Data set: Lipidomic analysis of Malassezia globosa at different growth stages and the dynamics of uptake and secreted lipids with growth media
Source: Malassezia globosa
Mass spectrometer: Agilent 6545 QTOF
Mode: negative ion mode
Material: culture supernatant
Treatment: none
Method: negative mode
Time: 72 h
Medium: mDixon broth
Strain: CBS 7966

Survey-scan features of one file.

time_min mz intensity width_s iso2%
0.72 157.012 1.3e3 3 -
0.72 174.002 1.1e3 2 -
0.72 216.011 1.2e3 2 -
0.72 129.056 1.0e3 3 -
0.72 233.043 1.0e3 4 -
0.73 115.021 1.4e3 2 -
0.73 132.924 9.8e2 5 -
0.73 263.074 9.5e2 2 -
0.73 201.039 9.4e2 2 -
0.73 159.029 1.3e3 2 -
0.73 305.121 9.8e2 1 -
0.74 158.012 2.1e3 2 -
0.74 191.052 1.9e3 5 -
0.74 157.068 1.2e3 6 -
0.74 193.051 1.2e3 2 -
0.75 133.009 2.4e3 4 -
0.75 131.014 2.3e3 5 -
0.75 132.013 1.5e3 4 -
0.75 170.833 1.5e3 5 -
0.75 225.796 1.3e3 6 -
0.75 177.017 9.4e2 2 -
0.76 280.066 9.4e2 3 -
0.76 223.798 1.9e3 13 -
0.76 168.836 1.2e3 4 -
0.76 135.005 9.5e2 3 -
0.77 173.082 1.7e3 5 -
0.77 167.836 1.0e3 5 -
0.77 245.083 1.0e3 4 -
0.78 147.045 2.1e3 9 -
0.78 348.954 2.5e3 4 -
0.78 708.912 1.8e3 3 60
0.78 243.124 1.0e3 3 -
0.78 132.021 9.9e2 5 -
0.78 622.946 9.5e2 5 -
0.79 119.050 2.4e3 9 -
0.79 1265.698 1.9e3 5 -
0.79 287.045 1.8e3 4 -
0.79 682.913 1.6e3 5 -
0.79 1353.749 1.5e3 6 -
0.79 169.834 1.3e3 4 -
0.79 125.097 2.2e3 3 -
0.80 495.056 2.1e3 4 84
0.80 1089.594 1.6e3 5 -
0.80 1397.776 1.3e3 4 -
0.80 461.072 1.3e3 3 -
0.80 768.878 1.2e3 5 42
0.80 145.087 1.1e3 4 -
0.80 719.372 1.0e3 4 -
0.80 807.424 1.0e3 6 -
0.81 1309.724 1.5e3 6 35
0.81 460.271 1.5e3 10 -
0.81 1133.619 1.5e3 5 -
0.81 269.140 1.1e3 4 -
0.81 289.988 1.1e3 5 -
0.81 199.098 1.1e3 3 -
0.81 419.244 1.1e3 6 -
0.81 662.962 1.0e3 4 -
0.81 684.912 9.7e2 4 -
0.81 561.017 2.0e3 3 31
0.81 197.808 1.7e3 5 -
0.81 439.006 1.6e3 2 -
0.81 742.880 1.2e3 5 -
0.81 636.962 1.1e3 4 -
0.81 478.282 1.1e3 4 -
0.82 434.021 1.7e3 4 -
0.82 490.283 1.4e3 3 -
0.82 378.992 1.3e3 4 -
0.82 298.166 1.3e3 6 -
0.82 286.167 1.0e3 4 -
0.82 1354.755 9.9e2 5 -
0.82 360.977 2.2e3 4 -
0.82 391.009 2.1e3 3 -
0.82 221.800 1.5e3 6 -
0.82 560.022 1.1e3 4 -
0.82 138.860 9.3e2 9 -
0.83 650.008 2.4e3 2 -
0.83 237.053 1.4e3 3 -
0.83 667.026 1.3e3 3 42
0.83 666.029 1.2e3 3 -
0.83 346.004 1.2e3 2 -
0.83 176.036 2.1e3 3 -
0.83 927.595 1.8e3 3 -
0.83 438.013 1.6e3 3 -
0.83 665.029 1.5e3 2 -
0.83 249.052 1.4e3 4 -
0.83 387.995 1.3e3 2 -
0.83 393.006 1.3e3 4 -
0.83 157.086 1.3e3 3 -
0.83 392.010 1.3e3 4 -
0.83 656.996 1.2e3 2 -
0.83 770.320 1.0e3 3 -
0.84 957.607 2.1e3 2 27
0.84 794.302 1.9e3 2 58
0.84 532.290 1.5e3 3 -
0.84 696.928 1.3e3 4 -
0.84 790.313 1.1e3 2 -
0.84 106.042 9.8e2 3 -
0.84 348.002 2.5e3 4 -
0.84 185.100 2.3e3 3 -
0.84 323.037 2.2e3 3 -
0.84 488.104 1.8e3 2 -
0.84 722.928 1.2e3 4 -
0.84 407.005 1.2e3 4 79
0.84 578.310 1.0e3 2 -
0.84 493.097 1.0e3 2 -
0.85 790.496 1.7e3 3 -
0.85 1432.870 1.6e3 3 47
0.85 1416.901 1.3e3 3 50
0.85 272.117 1.1e3 2 -
0.85 998.943 9.4e2 3 -
0.86 632.400 1.3e3 2 -
0.86 183.103 1.3e3 5 -
0.86 580.310 1.3e3 3 -
0.86 562.270 1.2e3 2 -
0.86 273.114 1.2e3 3 -
0.86 169.123 1.2e3 3 -
0.86 118.041 1.1e3 3 -
0.86 1438.881 1.0e3 3 61
0.86 275.111 1.0e3 2 -
0.86 273.171 2.0e3 2 -
0.86 967.567 1.2e3 3 -
0.86 776.480 1.2e3 2 -
0.86 203.129 1.2e3 2 -
0.86 604.317 1.0e3 3 -
0.86 221.801 9.8e2 4 -
0.86 804.511 9.7e2 4 -
0.86 579.312 9.5e2 3 -
0.87 578.296 1.4e3 4 -
0.87 791.498 1.1e3 3 -
0.87 271.156 1.6e3 4 -
0.87 116.026 1.4e3 6 -
0.87 936.603 1.2e3 4 -
0.87 184.103 1.0e3 3 -
0.87 846.985 9.8e2 4 -
0.87 255.233 9.6e2 14 -
0.88 467.266 9.6e2 5 -
0.88 933.582 1.1e3 2 -
0.88 252.125 1.0e3 2 -
0.88 197.119 9.4e2 4 -
0.89 534.308 2.4e3 2 -
0.89 242.176 2.2e3 2 -
0.89 925.616 1.8e3 2 -
0.89 870.574 1.4e3 2 -
0.89 943.626 1.3e3 2 -
0.89 768.302 1.2e3 1 -
0.89 287.187 1.1e3 3 -
0.89 533.310 1.0e3 2 -
0.89 561.295 9.7e2 3 -
0.89 916.577 9.6e2 1 -
0.90 130.017 2.2e3 3 -
0.90 560.284 2.0e3 2 -
0.90 511.304 1.6e3 6 -
0.90 898.587 1.6e3 2 -
0.90 544.190 1.4e3 2 -
0.90 772.483 1.4e3 3 -
0.90 343.214 1.2e3 5 -
0.90 449.257 1.0e3 3 -
0.90 275.169 1.0e3 3 -
0.90 489.306 1.0e3 3 -
0.90 923.599 9.7e2 3 -
0.90 482.270 9.6e2 4 -
0.90 242.141 9.5e2 2 -
0.91 872.590 2.3e3 2 -
0.91 813.554 2.0e3 3 -
0.91 868.559 2.0e3 2 -
0.91 309.175 1.9e3 2 -
0.91 353.202 1.8e3 3 -
0.91 481.283 1.8e3 3 -
0.91 132.013 1.7e3 3 -
0.91 876.562 1.6e3 2 -
0.91 520.294 1.6e3 2 -
0.91 109.041 1.4e3 12 -
0.91 522.292 1.4e3 2 -
0.91 397.228 1.4e3 2 -
0.91 442.261 1.3e3 2 -
0.91 880.577 1.3e3 2 -
0.91 345.230 1.2e3 6 -
0.91 381.232 1.2e3 4 -
0.91 514.284 1.2e3 4 -
0.91 915.601 1.1e3 1 -
0.91 705.440 9.7e2 2 -
0.91 183.139 9.6e2 2 -
0.91 209.119 9.5e2 3 -
0.91 840.570 2.3e3 2 -
0.91 884.590 2.2e3 3 -
0.91 595.294 2.0e3 2 -
0.91 521.293 2.0e3 2 -
0.91 567.284 1.9e3 2 -
0.91 886.603 1.7e3 2 -
0.91 475.268 1.6e3 3 -
0.91 853.525 1.5e3 2 -
0.91 301.203 1.5e3 2 -
0.91 594.297 1.4e3 2 -
0.91 858.587 1.4e3 1 -
0.91 297.154 1.3e3 3 -
0.91 566.286 1.3e3 2 -
0.91 505.179 1.2e3 2 -
0.91 311.186 1.2e3 3 -
0.91 231.161 1.1e3 4 -
0.91 299.187 1.1e3 4 -
0.91 324.183 9.9e2 2 -
0.91 673.436 9.7e2 2 -
0.92 593.408 2.2e3 1 -
0.92 211.115 1.9e3 2 -
0.92 496.297 1.6e3 2 -
0.92 523.289 1.4e3 2 -
0.92 581.408 1.3e3 2 -
0.92 507.178 1.3e3 2 -
0.92 321.211 1.1e3 3 -
0.92 373.262 1.0e3 3 -
0.92 170.833 1.0e3 4 -
0.92 487.265 1.0e3 3 -
0.92 314.199 9.8e2 2 -
0.92 271.192 9.8e2 2 -
0.92 479.283 2.3e3 3 -
0.92 737.521 2.2e3 2 -
0.92 497.294 2.0e3 4 -
0.92 421.228 2.0e3 3 -
0.92 337.206 2.0e3 3 -
0.92 900.588 1.9e3 2 -
0.92 445.279 1.8e3 3 -
0.92 127.113 1.4e3 4 -
0.92 325.203 1.2e3 6 -
0.92 852.563 1.1e3 3 -
0.92 294.183 1.1e3 2 -
0.92 167.108 1.1e3 2 -
0.92 357.229 1.0e3 4 -
0.92 441.255 9.7e2 4 -
0.92 349.203 9.4e2 5 -
0.93 392.230 1.9e3 3 -
0.93 939.594 1.9e3 2 -
0.93 985.602 1.9e3 2 -
0.93 555.294 1.9e3 2 -
0.93 199.115 1.4e3 2 -
0.93 818.491 1.3e3 2 -
0.93 361.133 1.2e3 1 -
0.93 547.294 1.1e3 2 -
0.93 922.570 1.1e3 2 -
0.93 745.506 1.0e3 2 -
0.93 957.608 9.7e2 2 -
0.93 838.584 1.7e3 2 -
0.93 971.621 1.5e3 2 -
0.93 804.474 1.3e3 2 -
0.93 255.161 1.2e3 4 -
0.93 365.211 1.1e3 2 -
0.93 121.041 1.0e3 16 -
0.93 168.836 9.7e2 3 -
0.94 338.199 1.9e3 2 -
0.94 229.145 1.8e3 3 -
0.94 139.113 1.4e3 2 -
0.94 607.350 1.1e3 6 -
0.94 134.035 9.9e2 2 -
0.94 373.242 1.2e3 2 -
0.95 474.289 1.8e3 5 -
0.95 460.310 1.0e3 4 -
0.96 434.292 1.5e3 3 -
0.96 359.281 1.2e3 2 -
0.96 157.871 1.0e3 2 -
0.96 469.282 1.0e3 8 -
0.96 131.014 2.4e3 12 -
0.96 505.329 1.7e3 2 -
0.96 363.773 1.2e3 1 -
0.97 403.250 2.1e3 4 -
0.97 426.265 1.8e3 3 -
0.97 913.618 1.4e3 4 -
0.97 940.628 1.4e3 2 -
0.97 263.878 1.0e3 4 -
0.97 535.324 2.3e3 3 -
0.97 935.579 2.0e3 4 -
0.97 590.317 1.3e3 8 -
0.97 520.312 1.1e3 5 -
0.97 182.989 9.4e2 3 -
0.98 560.333 1.9e3 3 -
0.98 1385.889 1.7e3 2 -
0.98 911.601 1.5e3 3 -
0.98 493.337 1.4e3 3 -
0.98 608.321 1.3e3 2 -
0.98 942.638 1.2e3 4 -
0.98 265.875 1.1e3 4 -
0.98 241.144 2.2e3 3 -
0.98 904.611 1.9e3 2 -
0.98 516.293 1.7e3 3 -
0.98 922.619 1.6e3 2 -
0.98 463.307 1.5e3 5 -
0.98 486.283 1.5e3 3 -
0.98 1355.927 1.3e3 2 -
0.98 566.308 1.1e3 3 -
0.98 533.317 1.1e3 3 -
0.98 479.267 9.8e2 4 -
0.98 285.208 9.6e2 2 -
0.99 589.323 1.9e3 7 -
0.99 606.329 1.2e3 2 -
0.99 515.323 1.0e3 8 -
0.99 433.262 9.6e2 4 -
0.99 1390.899 1.6e3 3 -
0.99 452.318 1.2e3 2 -
0.99 220.027 9.4e2 5 -
1.00 912.611 1.2e3 3 -
1.00 203.017 1.1e3 2 -
1.01 485.286 1.2e3 3 -
1.01 519.261 9.8e2 2 -
1.01 637.138 9.5e2 8 -
1.01 205.014 2.3e3 3 -
1.01 539.299 2.2e3 2 -
1.01 953.611 1.9e3 2 -
1.01 880.578 1.9e3 2 -
1.01 293.181 1.8e3 3 -
1.01 837.535 1.1e3 1 -
1.01 473.253 1.1e3 2 -
1.01 202.019 1.0e3 2 -
1.01 312.175 9.8e2 2 -
1.02 255.161 2.2e3 2 -
1.02 593.407 1.9e3 2 -
1.02 204.017 1.8e3 12 -
1.02 876.561 1.6e3 3 -
1.02 468.262 9.9e2 2 -
1.02 169.123 1.3e3 2 -
1.02 841.550 9.6e2 1 -
1.02 130.997 9.6e2 5 -
1.03 259.192 2.5e3 3 -
1.03 383.263 1.8e3 2 -
1.03 742.495 1.9e3 4 -
1.03 664.442 9.8e2 3 -
1.03 752.516 9.7e2 7 -
1.04 746.469 1.8e3 7 -
1.04 566.313 1.8e3 5 -
1.04 572.329 1.4e3 3 -
1.04 762.490 1.4e3 5 -
1.04 975.614 1.1e3 5 -
1.04 802.516 1.0e3 6 -
1.04 643.440 2.1e3 2 -
1.04 538.315 1.5e3 4 53
1.04 890.637 1.2e3 3 -
1.04 1369.309 1.2e3 4 -
1.04 965.610 1.2e3 5 -
1.04 949.615 1.1e3 3 -
1.04 550.204 1.1e3 3 -
1.04 496.309 1.0e3 3 -
1.05 445.054 1.7e3 2 -
1.05 537.240 1.5e3 2 -
1.05 870.543 1.3e3 5 -
1.05 786.520 1.2e3 8 -
1.05 543.231 1.2e3 3 -
1.05 758.488 1.4e3 4 -
1.05 445.126 1.2e3 2 -
1.05 445.966 9.8e2 4 -
1.06 724.485 1.1e3 4 -
1.07 533.309 1.5e3 5 -
1.07 1354.923 1.3e3 4 -
1.07 475.306 1.2e3 5 -
1.07 607.327 1.1e3 4 -
1.07 445.241 1.0e3 2 -
1.07 770.525 1.0e3 7 -
1.07 606.328 1.1e3 4 -
1.08 1384.888 2.4e3 5 44
1.08 516.296 1.7e3 7 -
1.08 213.131 1.3e3 5 -
1.09 477.320 1.2e3 2 -
1.09 469.281 1.0e3 2 -
1.10 311.224 1.5e3 6 -
1.10 1391.903 9.3e2 4 -
1.10 399.240 1.7e3 2 -
1.10 255.234 1.3e3 1 -
1.10 527.323 1.0e3 3 -
1.10 400.243 9.3e2 2 -
1.11 107.025 1.3e3 2 -
1.11 428.282 1.2e3 6 -
1.11 363.255 1.1e3 4 -
1.12 520.366 9.4e2 3 -
1.13 393.266 1.9e3 3 -
1.13 573.173 1.2e3 5 67
1.13 202.020 1.1e3 6 -
1.14 911.636 1.5e3 3 35
1.14 576.316 9.3e2 4 -
1.14 389.271 9.3e2 2 -
1.15 506.330 1.4e3 2 -
1.16 450.287 1.6e3 2 -
1.16 525.321 1.4e3 4 -
1.17 533.284 9.6e2 3 -
1.17 359.280 2.2e3 3 -
1.17 528.320 1.3e3 4 -
1.17 119.025 1.1e3 6 -
1.18 385.240 2.3e3 3 -
1.18 359.283 1.9e3 3 -
1.18 525.289 1.6e3 2 -
1.18 169.834 1.4e3 6 -
1.18 461.292 1.1e3 3 -
1.18 501.299 1.0e3 5 -
1.18 225.795 9.7e2 8 -
1.18 549.268 9.4e2 3 -
1.19 471.254 2.2e3 2 32
1.19 498.272 1.4e3 3 -
1.19 211.134 1.1e3 4 -
1.19 201.150 9.5e2 3 -
1.19 109.041 1.5e3 7 -
1.19 155.874 1.1e3 8 -
1.20 170.833 1.6e3 4 -
1.20 223.798 1.5e3 6 -
1.20 172.830 1.1e3 7 -
1.22 430.297 2.3e3 4 -
